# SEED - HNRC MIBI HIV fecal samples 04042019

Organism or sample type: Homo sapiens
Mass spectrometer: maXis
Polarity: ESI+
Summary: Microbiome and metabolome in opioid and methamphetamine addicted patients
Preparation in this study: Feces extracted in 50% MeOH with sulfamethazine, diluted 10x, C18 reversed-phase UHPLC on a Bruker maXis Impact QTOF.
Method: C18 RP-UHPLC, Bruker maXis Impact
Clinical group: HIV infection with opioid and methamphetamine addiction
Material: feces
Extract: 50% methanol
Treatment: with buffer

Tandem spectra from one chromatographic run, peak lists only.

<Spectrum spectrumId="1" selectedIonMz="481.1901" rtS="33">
<Mz>129.102 138.053 152.055 421.168 481.190</Mz>
<rel_int>10 6 6 11 100</rel_int>
</Spectrum>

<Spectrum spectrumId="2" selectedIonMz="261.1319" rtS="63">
<Mz>84.083 120.084 134.047 151.074 152.055 192.105 229.050 253.169 259.121 261.132</Mz>
<rel_int>7 4 22 36 10 4 5 4 5 100</rel_int>
</Spectrum>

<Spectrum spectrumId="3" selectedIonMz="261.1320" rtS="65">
<Mz>110.070 134.047 151.073 172.945 229.052 261.132</Mz>
<rel_int>4 6 18 4 5 100</rel_int>
</Spectrum>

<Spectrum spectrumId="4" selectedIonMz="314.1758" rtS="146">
<Mz>84.083 86.099 102.092 110.072 121.069 129.104 134.050 136.077 151.074 162.080 189.090 190.091 207.101 261.112</Mz>
<rel_int>11 7 5 10 6 13 6 10 57 4 100 5 5 10</rel_int>
</Spectrum>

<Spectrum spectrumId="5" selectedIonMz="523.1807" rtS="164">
<Mz>70.066 110.075 129.101 143.120 197.129 217.084 217.118 225.100 226.082 253.101 279.131 367.186 503.198 523.179</Mz>
<rel_int>2 2 1 1 1 1 2 1 1 1 2 1 1 100</rel_int>
</Spectrum>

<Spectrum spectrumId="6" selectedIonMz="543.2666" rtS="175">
<Mz>70.067 72.082 110.073 136.078 195.090 215.144 237.134 279.135 280.139 336.204 393.227 439.160 482.202 510.193</Mz>
<rel_int>14 6 37 6 14 6 9 100 20 18 8 20 6 13</rel_int>
</Spectrum>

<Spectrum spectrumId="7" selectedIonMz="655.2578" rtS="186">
<Mz>86.099 120.076 129.103 136.077 173.130 201.126 215.146 216.104 251.106 438.236 635.281 636.263 653.349 655.258</Mz>
<rel_int>3 2 4 2 2 2 2 2 2 2 4 2 2 100</rel_int>
</Spectrum>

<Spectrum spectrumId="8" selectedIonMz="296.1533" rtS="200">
<Mz>110.075 145.019 220.102 240.619 293.648</Mz>
<rel_int>56 100 40 49 49</rel_int>
</Spectrum>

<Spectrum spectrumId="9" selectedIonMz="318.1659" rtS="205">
<Mz>89.063 120.081 129.102 133.085 152.059 158.093 207.056 233.074 256.102 279.090 307.085 315.661</Mz>
<rel_int>23 16 8 9 8 9 9 11 11 18 100 14</rel_int>
</Spectrum>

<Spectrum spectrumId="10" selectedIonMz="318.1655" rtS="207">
<Mz>70.069 150.091 255.112 279.092 307.085 316.285</Mz>
<rel_int>17 16 14 41 100 43</rel_int>
</Spectrum>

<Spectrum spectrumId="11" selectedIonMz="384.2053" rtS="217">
<Mz>89.062 129.054 133.088 144.079 177.113 178.121 221.138 233.070 251.081 359.688 381.193 381.699 382.199 384.204</Mz>
<rel_int>19 2 14 2 9 2 3 3 2 2 2 3 3 100</rel_int>
</Spectrum>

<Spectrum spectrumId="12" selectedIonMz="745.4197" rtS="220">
<Mz>84.083 86.098 102.057 120.082 129.103 136.077 143.119 159.094 173.131 484.244 745.420</Mz>
<rel_int>1 1 1 1 1 1 1 1 1 1 100</rel_int>
</Spectrum>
